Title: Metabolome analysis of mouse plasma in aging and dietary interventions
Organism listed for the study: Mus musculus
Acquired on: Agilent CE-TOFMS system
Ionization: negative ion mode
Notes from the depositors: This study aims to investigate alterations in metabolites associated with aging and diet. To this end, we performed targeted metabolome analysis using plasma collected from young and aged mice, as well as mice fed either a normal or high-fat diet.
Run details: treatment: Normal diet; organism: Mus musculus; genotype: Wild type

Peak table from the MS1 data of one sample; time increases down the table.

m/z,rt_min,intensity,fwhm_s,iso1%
91.003,0.12,6.6e3,436,-
60.962,0.14,2.4e3,4,-
120.383,0.16,4.4e3,6,-
58.651,0.16,3.7e3,6,-
118.926,0.16,1.8e3,5,-
61.508,0.16,1.7e3,7,-
58.855,0.17,4.1e3,5,-
61.874,0.17,1.4e3,6,-
92.268,0.18,3.3e3,4,-
120.446,0.19,4.1e3,5,-
62.121,0.20,1.4e3,7,-
62.094,0.20,1.4e3,6,-
60.939,0.22,2.5e3,8,-
682.017,0.22,1.4e3,10,-
60.754,0.24,3.0e3,9,-
92.291,0.26,3.3e3,7,-
121.329,0.26,2.0e3,17,-
60.491,0.27,4.0e3,7,-
61.381,0.27,2.0e3,5,-
344.982,0.27,1.3e3,6,-
60.963,0.28,2.4e3,5,-
118.431,0.29,2.2e3,5,-
118.387,0.29,2.1e3,7,-
61.536,0.29,1.7e3,5,-
60.184,0.30,6.7e3,14,-
60.382,0.30,4.6e3,5,-
60.572,0.31,3.8e3,3,-
118.926,0.31,1.9e3,5,-
121.252,0.33,2.1e3,7,-
121.457,0.33,1.8e3,3,-
120.242,0.34,5.7e3,3,-
61.089,0.34,3.2e3,7,-
92.469,0.34,2.2e3,7,-
61.353,0.34,2.1e3,5,-
60.545,0.36,3.7e3,5,-
62.103,0.36,1.5e3,7,-
92.161,0.37,5.5e3,4,-
121.688,0.37,1.6e3,4,-
124.036,0.38,3.4e3,7,-
60.690,0.38,3.2e3,5,-
